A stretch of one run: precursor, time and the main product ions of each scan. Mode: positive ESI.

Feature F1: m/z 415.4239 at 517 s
117.083|6 119.086|100 120.122|10 127.020|7 133.053|19 134.084|5 246.977|7 256.984|6 258.982|5 271.087|9 275.039|3 276.991|15 279.027|5 295.056|32 370.307|4 386.206|6 387.107|3 394.116|3 395.186|9 396.237|9 397.158|13 398.144|4

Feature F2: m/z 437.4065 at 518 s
210.146|7 252.979|7 303.057|100 304.125|9 336.997|8 351.196|9 354.022|6 357.179|42 358.242|10 377.142|6 391.186|8 392.241|9 401.257|6 407.146|11 417.172|9 418.229|8 418.958|6 419.245|30 420.154|7 420.361|8 420.835|13 426.178|7

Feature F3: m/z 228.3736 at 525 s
121.022|44 129.053|19 191.230|100 194.080|5 199.022|52 207.990|39 209.178|75

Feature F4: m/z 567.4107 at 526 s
323.015|3 367.073|7 411.111|37 427.302|15 463.242|8 489.305|100 531.064|23 532.109|11 548.284|4 549.022|32 550.097|12 551.240|28

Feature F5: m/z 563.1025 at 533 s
205.251|7 282.210|8 292.180|22 300.137|22 318.234|10 390.189|7 465.068|10 491.109|30 492.044|9 513.188|12 519.226|100 520.198|25 521.265|9 527.355|9 529.253|10 543.254|23 544.019|9 544.312|27 545.157|18 546.291|23 547.238|13 561.171|8

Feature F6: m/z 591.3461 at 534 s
168.949|21 212.978|43 256.990|21 261.053|12 281.074|13 301.013|29 337.272|15 341.115|13 345.084|33 389.178|21 489.275|33 490.329|14 550.084|13 555.131|15 562.206|12 568.427|12 572.112|28 573.183|100 574.028|52 574.230|46 575.266|39 578.585|13

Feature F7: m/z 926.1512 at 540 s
269.090|3 558.272|3 576.308|4 653.359|11 654.384|5 773.527|6 774.510|4 830.565|10 831.603|5 847.576|100 848.576|48 849.551|9 865.551|36 866.579|25 867.636|7

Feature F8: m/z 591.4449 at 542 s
236.067|24 292.140|28 301.009|21 337.200|32 351.313|22 383.019|26 414.188|23 451.132|21 489.326|23 507.991|30 540.991|24 546.181|29 550.090|28 551.101|21 554.347|38 557.896|23 561.053|33 572.198|100 573.175|80 574.119|41 574.353|41 575.313|22

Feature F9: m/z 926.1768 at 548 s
481.252|9 496.258|8 653.334|16 811.116|8 813.409|8 842.537|11 843.595|21 845.517|20 847.568|100 848.650|39 849.532|16 865.593|49 866.582|28 888.229|8 890.275|12 893.326|13 905.110|14 905.530|8 906.083|11 906.420|16 907.068|12 908.632|8

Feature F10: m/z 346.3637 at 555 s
130.037|11 163.148|4 172.057|5 175.104|13 217.137|4 318.146|26 319.179|6 328.138|100 329.170|26

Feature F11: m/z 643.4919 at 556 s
288.020|12 288.988|4 306.056|13 338.251|4 482.260|6 494.202|4 538.270|4 585.214|3 599.245|28 600.252|7 615.291|6 616.082|3 625.227|100 626.242|36 627.175|5

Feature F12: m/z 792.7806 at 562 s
728.354|100 729.247|51 730.246|11

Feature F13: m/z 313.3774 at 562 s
159.054|13 171.105|13 185.109|8 187.177|10 197.141|7 199.073|9 205.031|7 211.095|18 213.128|12 225.078|14 227.144|50 228.126|31 229.212|18 231.051|9 251.133|9 253.119|23 257.134|14 267.149|100 268.192|21 277.142|15 295.161|42 296.122|7

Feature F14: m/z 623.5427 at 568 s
295.090|6 351.064|5 369.087|43 370.134|6 405.151|8 423.191|100 424.175|22 441.153|18 477.218|31 478.219|4 495.213|45 496.179|12 551.178|65 552.251|10 569.183|67 570.191|24 571.199|11 594.000|4

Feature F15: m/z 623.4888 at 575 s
336.156|22 349.131|21 369.137|51 423.196|100 424.168|19 441.046|19 443.057|14 477.121|35 495.237|44 551.170|86 552.146|24 569.150|75 570.201|21 574.901|14 592.229|42 593.213|25 594.996|18 604.287|43 605.153|28 606.177|23 607.159|16 621.378|15

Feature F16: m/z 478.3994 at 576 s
336.160|3 337.250|89 338.268|22 360.151|5 361.177|3 458.272|3 459.271|4 460.228|100 461.229|25

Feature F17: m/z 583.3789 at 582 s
523.029|11 525.999|5 541.051|100 542.032|35 543.039|6 549.997|4 552.980|3 565.028|56 566.014|17 567.024|4

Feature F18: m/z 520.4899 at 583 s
184.015|32 439.272|3 501.116|5 502.320|100 503.317|42 504.240|9

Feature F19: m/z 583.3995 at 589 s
523.036|12 524.006|4 526.006|4 535.059|3 537.088|3 541.066|100 541.995|29 543.034|10 551.211|16 552.160|6 565.021|50 566.044|24 567.013|3

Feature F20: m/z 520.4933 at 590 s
184.049|23 222.121|3 266.128|9 355.403|3 377.233|3 391.125|4 448.340|100 459.233|3 460.241|5 461.138|5 486.228|4 487.222|8 488.194|13 489.148|3 492.203|4 501.295|6 502.316|50 503.298|18 504.331|22

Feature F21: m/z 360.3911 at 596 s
156.039|4 170.043|3 175.131|28 177.192|12 186.069|5 189.141|3 205.209|4 288.129|4 332.210|28 333.168|7 342.144|100 343.177|16

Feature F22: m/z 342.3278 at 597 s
145.081|19 170.088|22 173.167|20 187.165|23 213.109|37 224.025|14 227.139|18 234.092|22 246.074|22 248.115|17 255.089|17 272.086|16 274.084|15 283.162|16 286.096|53 288.106|100 289.123|15 300.089|53 307.123|15 312.179|26 314.112|14 324.123|16

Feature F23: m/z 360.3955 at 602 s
130.068|3 170.033|6 175.114|21 176.054|3 177.163|10 186.014|4 203.151|3 205.150|4 276.122|3 332.201|31 333.196|6 342.160|100 343.161|19

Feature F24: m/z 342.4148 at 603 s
157.063|16 170.091|25 173.102|29 187.143|16 201.041|14 213.153|40 224.080|13 227.125|15 234.068|17 246.146|29 248.029|16 253.100|15 255.119|25 272.035|16 274.128|30 281.107|14 286.099|56 288.107|100 289.181|13 300.113|60 312.187|15 324.142|25

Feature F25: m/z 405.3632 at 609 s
149.962|3 157.081|6 193.094|5 224.053|3 231.209|3 247.105|4 251.303|5 284.147|3 285.084|4 293.026|4 345.169|100 346.147|26 347.255|8 368.241|4 374.147|49 375.176|9 386.228|9 395.741|4

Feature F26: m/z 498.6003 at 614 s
236.137|10 457.131|3 480.357|100 481.339|37 482.383|6

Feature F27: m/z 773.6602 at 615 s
339.042|7 386.088|8 413.112|10 414.116|16 415.104|12 416.063|20 539.106|8 599.112|8 600.481|17 601.447|20 609.123|9 610.084|12 713.266|31 714.320|9 725.240|12 741.286|11 742.267|98 743.266|100 744.252|24 745.257|16 755.279|15 756.304|10

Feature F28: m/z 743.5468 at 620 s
405.305|13 423.253|15 424.357|6 435.293|59 436.329|15 453.319|39 454.317|9 539.199|7 569.163|12 694.415|6 694.972|20 695.378|100 696.304|28 705.497|5 707.049|12 707.404|12 713.345|18 714.350|7 723.354|11 725.475|21 726.284|10 726.542|5

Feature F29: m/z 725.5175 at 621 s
251.182|6 265.181|5 379.184|4 405.305|36 417.332|4 423.295|49 424.344|5 435.298|100 436.273|21 453.271|52 454.336|9 677.326|23 689.391|5 694.311|7 695.356|94 696.250|46 696.559|7 705.367|7 706.524|4 707.253|14 707.544|4 708.325|6

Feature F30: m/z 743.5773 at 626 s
395.060|12 423.257|12 435.315|49 436.324|15 453.298|39 454.333|19 513.255|10 539.228|31 540.196|13 567.182|15 569.186|41 570.151|19 683.353|12 694.924|27 695.388|100 696.156|16 696.353|24 713.352|91 714.325|25 724.405|10 725.385|41 726.246|10

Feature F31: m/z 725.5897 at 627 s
393.249|7 405.260|24 417.271|12 423.312|39 424.211|6 435.275|100 436.178|16 451.233|10 452.390|6 453.280|44 454.222|13 677.198|6 693.400|8 694.270|8 695.245|56 695.430|25 695.934|9 696.406|27 705.350|17 706.351|13 707.345|30 708.083|6

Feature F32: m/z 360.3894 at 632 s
130.024|4 156.049|4 170.078|3 175.154|22 177.146|8 186.042|7 332.182|31 333.204|9 342.167|100 343.181|20

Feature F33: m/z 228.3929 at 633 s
102.115|100 109.111|76 111.082|21 121.053|54 125.090|7 130.084|30 135.178|17 144.113|10 152.990|22 158.147|31 171.208|15 186.177|14 191.208|9

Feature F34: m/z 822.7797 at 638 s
266.096|14 282.058|9 284.077|6 384.158|76 385.152|16 400.137|38 401.162|7 402.139|7 545.239|11 546.227|5 561.199|35 562.214|13 645.199|37 646.220|14 647.238|4 661.241|100 662.270|34 663.207|18

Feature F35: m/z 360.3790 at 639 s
130.102|4 170.063|4 175.130|23 177.124|13 186.068|7 205.177|4 332.197|38 333.216|9 342.166|100 343.143|25

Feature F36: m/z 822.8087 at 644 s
266.090|3 384.145|16 385.210|3 400.154|14 402.175|4 561.235|8 563.237|7 599.234|6 600.286|4 603.211|10 604.215|4 645.250|10 661.251|35 662.307|13 663.250|40 736.346|4 764.308|100 765.269|36 766.272|9

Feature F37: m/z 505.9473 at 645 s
192.946|7 229.062|6 299.137|47 300.198|8 349.083|100 350.108|19 351.089|8 381.228|5 421.194|5

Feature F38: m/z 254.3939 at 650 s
107.115|4 111.119|4 114.147|4 121.125|7 123.114|6 125.138|3 128.114|4 135.094|15 137.123|6 139.097|6 142.109|3 149.080|20 163.167|19 170.178|4 219.180|100 237.177|60

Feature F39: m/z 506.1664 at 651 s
190.991|5 192.994|5 219.135|14 224.073|5 229.110|8 237.195|13 254.212|100 260.178|6 276.084|6 299.121|60 314.265|7 348.086|5 349.073|76 349.970|5 350.183|5 351.030|10 381.141|14 395.179|4 422.226|8 459.257|6 487.357|5 489.139|6

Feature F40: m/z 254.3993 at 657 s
107.102|8 111.107|5 121.143|7 123.134|9 128.100|5 135.134|19 137.170|10 139.120|4 142.171|4 149.114|18 153.085|3 156.145|3 163.126|14 170.132|5 177.151|4 181.151|4 219.140|100 237.176|57

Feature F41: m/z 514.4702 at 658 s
175.166|3 274.096|4 292.156|6 304.091|6 310.061|3 324.208|3 342.150|4 450.280|5 460.287|8 461.245|3 468.288|11 478.266|34 479.244|11 486.330|5 496.263|100 497.272|26

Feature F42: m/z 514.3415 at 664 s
175.132|6 266.101|3 304.147|4 310.069|4 335.171|7 342.135|5 382.161|5 384.134|5 414.165|4 450.237|3 460.266|7 461.248|4 468.267|8 469.259|4 478.263|30 479.241|10 481.266|4 485.081|6 486.190|8 495.296|47 496.253|100 497.214|41

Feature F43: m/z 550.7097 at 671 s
180.060|16 236.062|100 237.050|28 239.133|12 266.085|19 294.069|14 343.129|18 360.188|19 382.147|31 393.287|16 395.279|22 412.249|14 491.249|14 514.088|14 516.355|19 519.092|17 520.191|13 522.271|39 531.341|34 532.201|35 533.183|78 534.287|41

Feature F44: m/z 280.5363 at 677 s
119.137|4 121.120|4 125.129|5 128.049|4 135.088|6 137.134|5 149.147|8 151.106|5 161.098|7 163.118|8 165.118|4 167.139|4 175.118|9 179.155|6 184.118|5 189.188|9 203.157|4 221.205|4 245.167|88 246.244|16 263.178|100 264.198|20

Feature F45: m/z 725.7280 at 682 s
251.235|4 277.090|4 395.260|5 405.290|14 406.274|6 409.259|4 417.301|14 418.349|6 423.291|11 435.319|100 436.298|26 453.282|68 454.259|12 687.496|4 689.498|10 690.471|5 695.338|10 707.384|20 708.200|4 708.567|5

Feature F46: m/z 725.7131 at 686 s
251.104|4 277.140|5 331.133|4 377.290|8 393.283|4 399.313|5 405.245|9 417.292|14 423.320|16 435.294|100 436.248|25 453.233|61 454.278|17 689.451|7 695.359|7 696.343|3 706.549|3 706.904|4 707.216|10 707.554|11 708.041|3 708.529|6

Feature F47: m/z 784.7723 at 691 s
234.086|16 244.107|52 245.091|8 262.057|100 263.105|15 280.116|4 362.112|13 363.196|5 494.987|3 495.177|5 523.168|27 524.212|6 541.182|22 623.241|8 756.272|6

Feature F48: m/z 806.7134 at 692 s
266.090|12 284.134|4 384.159|89 385.068|15 386.117|3 402.147|3 545.220|36 546.230|8 645.255|100 646.252|28 647.259|5

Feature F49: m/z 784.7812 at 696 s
234.103|11 244.089|39 245.090|8 262.084|100 263.063|8 362.185|17 495.140|7 523.148|20 541.143|10 542.173|4 623.226|10 756.285|10

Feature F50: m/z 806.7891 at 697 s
266.099|8 267.070|3 284.089|4 384.159|84 385.172|15 402.161|6 545.194|37 546.189|8 645.251|100 646.218|30 647.217|5

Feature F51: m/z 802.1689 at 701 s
784.378|100 785.290|60 786.312|5

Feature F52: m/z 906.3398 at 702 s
541.272|6 621.103|6 637.897|4 729.529|9 747.543|24 748.603|5 785.387|4 807.586|3 825.523|100 826.568|45 885.515|8

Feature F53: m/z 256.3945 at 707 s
100.067|11 102.074|100 109.068|13 111.050|5 114.024|8 116.089|45 121.161|4 123.139|6 128.147|5 130.095|24 135.123|6 144.075|8 149.049|5 158.134|13 163.138|7 172.136|7 186.232|19 200.188|18 214.195|6 219.243|4 228.205|4

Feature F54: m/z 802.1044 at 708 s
784.364|100 785.331|38

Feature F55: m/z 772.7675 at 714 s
232.100|4 250.117|4 266.079|14 284.115|4 350.126|37 351.174|7 384.127|85 385.116|19 402.195|6 511.229|28 512.234|10 545.203|21 546.118|5 611.257|100 612.277|26 613.175|4 645.259|46 646.218|15

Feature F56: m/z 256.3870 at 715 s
102.101|100 109.116|24 111.091|13 112.138|5 116.128|38 127.142|11 128.032|6 130.090|22 135.148|17 142.053|6 143.991|13 149.043|5 150.146|5 158.084|4 186.107|27 191.084|4 200.114|12 214.205|8 219.072|7 220.147|3 227.147|8 237.141|47

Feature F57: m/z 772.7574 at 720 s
232.174|3 266.093|9 267.051|3 284.092|5 350.164|32 351.161|6 384.176|95 385.165|20 386.117|3 402.177|4 511.234|32 512.207|11 545.184|16 611.274|100 612.227|31 613.294|5 645.240|46 646.234|21

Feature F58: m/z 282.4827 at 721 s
109.128|8 121.135|9 125.129|3 128.163|4 135.138|15 137.136|4 139.135|4 149.138|18 156.127|3 163.183|18 165.136|8 167.114|4 170.149|4 177.140|11 184.232|4 191.183|8 198.221|4 226.244|3 247.212|100 248.226|14 265.197|78 266.195|12

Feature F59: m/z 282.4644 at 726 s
109.122|9 111.111|7 121.082|8 123.101|6 125.080|8 135.134|22 137.137|6 142.076|4 149.170|14 151.155|7 153.069|5 163.117|15 165.196|5 170.109|4 177.134|13 191.151|7 205.137|3 226.166|5 247.218|100 248.171|16 265.210|72 266.197|14

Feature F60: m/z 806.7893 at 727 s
266.065|12 284.112|5 384.165|91 385.127|19 386.082|4 402.195|6 545.211|35 546.176|7 645.253|100 646.228|33 647.222|4

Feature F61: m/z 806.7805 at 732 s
266.089|11 284.116|4 384.147|85 385.125|20 402.153|4 545.198|34 546.234|9 645.236|100 646.227|30 647.209|4

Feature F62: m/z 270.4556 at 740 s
105.045|14 116.108|100 135.137|27 137.095|36 139.084|24 148.996|47 158.116|11 158.935|15 163.086|14 170.092|27 172.137|14 186.219|18 199.088|11 201.181|54 208.815|13 214.190|37 223.034|15 227.063|30 228.287|56 233.235|47 251.195|63 252.051|14

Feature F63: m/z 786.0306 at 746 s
244.096|24 246.156|6 262.099|31 263.113|4 266.083|14 284.063|4 362.175|4 364.186|51 365.182|9 384.158|100 385.174|21 523.190|7 525.234|35 526.220|11 541.024|7 545.182|17 625.272|93 626.273|23 645.243|40 646.210|10 765.314|7 784.323|9

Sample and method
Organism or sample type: Fungi
MS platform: amaZon X
Preparation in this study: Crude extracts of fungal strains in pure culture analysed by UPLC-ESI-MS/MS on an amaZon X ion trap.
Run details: material: crude extract of pure fungal culture; method: UPLC-ESI-MS/MS, amaZon X; setting: root endosphere isolate
Dataset: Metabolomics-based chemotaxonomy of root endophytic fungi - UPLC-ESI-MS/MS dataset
